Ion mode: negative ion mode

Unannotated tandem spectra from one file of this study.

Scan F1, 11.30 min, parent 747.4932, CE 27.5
78.959|9.6, 152.995|13.1, 255.233|68.3, 281.249|100.0, 283.242|11.1, 327.233|9.5

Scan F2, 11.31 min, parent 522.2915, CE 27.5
101.024|100.0, 256.236|36.9

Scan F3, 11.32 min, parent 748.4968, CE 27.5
78.959|29.5, 152.996|28.6, 255.233|80.3, 256.236|58.5, 281.248|100.0, 282.251|87.0

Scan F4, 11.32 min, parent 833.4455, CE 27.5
61.988|100.0, 78.959|16.9, 152.996|12.5, 255.234|16.4, 283.265|18.6

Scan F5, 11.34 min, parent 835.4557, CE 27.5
61.988|100.0, 78.959|43.7, 152.996|45.6, 255.233|39.0, 283.264|36.8

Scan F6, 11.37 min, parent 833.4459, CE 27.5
61.988|100.0, 78.959|18.0, 152.996|10.9, 241.011|10.9, 255.233|14.7, 281.248|11.9, 283.264|26.3

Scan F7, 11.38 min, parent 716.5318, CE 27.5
98.335|100.0, 255.233|90.8

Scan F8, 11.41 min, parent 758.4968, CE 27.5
78.959|100.0, 255.232|96.1

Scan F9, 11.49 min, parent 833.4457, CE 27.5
61.988|100.0, 78.959|22.7, 152.996|17.5, 241.012|17.1, 255.232|24.5, 283.264|23.7

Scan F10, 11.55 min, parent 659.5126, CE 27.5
78.959|100.0, 98.337|85.1

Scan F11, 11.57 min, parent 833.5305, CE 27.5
61.988|100.0, 78.959|13.5, 152.996|12.2, 283.264|19.2

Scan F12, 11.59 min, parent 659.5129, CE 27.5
61.988|53.9, 78.959|100.0

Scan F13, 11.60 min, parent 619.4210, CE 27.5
78.959|78.4, 96.970|100.0, 98.336|42.5

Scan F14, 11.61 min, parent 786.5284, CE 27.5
61.988|69.9, 78.959|27.6, 255.233|44.3, 279.233|100.0

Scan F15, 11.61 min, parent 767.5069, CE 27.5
61.988|100.0, 98.334|9.1

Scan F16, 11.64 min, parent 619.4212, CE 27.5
78.959|93.3, 98.335|100.0

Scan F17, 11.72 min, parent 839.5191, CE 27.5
61.988|100.0

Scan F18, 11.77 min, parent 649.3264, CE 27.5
61.988|100.0, 78.959|49.2, 141.056|20.9, 152.996|91.2, 283.264|69.5, 284.267|84.1, 420.260|20.7, 438.270|13.6

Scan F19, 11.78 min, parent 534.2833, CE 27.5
101.024|100.0, 253.217|33.8, 450.260|5.2

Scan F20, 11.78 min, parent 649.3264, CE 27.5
61.988|49.9, 68.904|10.9, 78.959|50.5, 96.970|9.0, 141.056|29.4, 152.996|100.0, 153.999|11.4, 283.264|78.8, 284.268|96.7, 419.257|14.2, 420.258|23.4, 438.271|20.1, 562.321|10.3

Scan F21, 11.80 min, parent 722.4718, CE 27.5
61.988|100.0, 78.959|35.4, 152.996|30.0, 227.201|34.1

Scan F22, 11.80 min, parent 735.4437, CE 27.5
61.988|100.0, 78.959|32.8

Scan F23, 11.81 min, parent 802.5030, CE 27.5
61.988|100.0, 78.959|67.4, 98.335|85.0

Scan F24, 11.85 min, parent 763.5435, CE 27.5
61.988|100.0, 78.959|13.9, 98.335|15.8

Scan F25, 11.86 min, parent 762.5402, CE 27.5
61.988|100.0, 78.959|23.4, 152.996|20.3, 253.216|5.4, 254.220|4.8, 279.233|5.4, 283.264|34.3, 419.256|5.8

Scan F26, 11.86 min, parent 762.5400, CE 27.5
61.988|100.0, 78.959|9.9, 98.337|9.7

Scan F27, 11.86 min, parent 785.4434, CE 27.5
61.988|81.8, 78.959|100.0, 152.996|70.3, 284.267|42.7

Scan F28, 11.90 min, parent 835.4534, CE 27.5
78.959|62.0, 96.970|7.8, 152.996|77.9, 153.999|5.5, 241.013|4.3, 283.264|100.0, 284.268|62.5, 419.256|11.4, 420.260|9.1, 437.266|7.0, 438.271|4.1

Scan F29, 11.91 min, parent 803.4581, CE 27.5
61.988|83.0, 78.959|100.0, 152.996|66.5, 283.264|61.6, 284.267|55.2

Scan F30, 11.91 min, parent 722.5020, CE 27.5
61.988|22.1, 78.959|61.8, 152.996|64.6, 181.087|17.9, 255.233|14.0, 283.264|100.0, 419.257|16.4, 437.265|11.4, 601.351|7.4
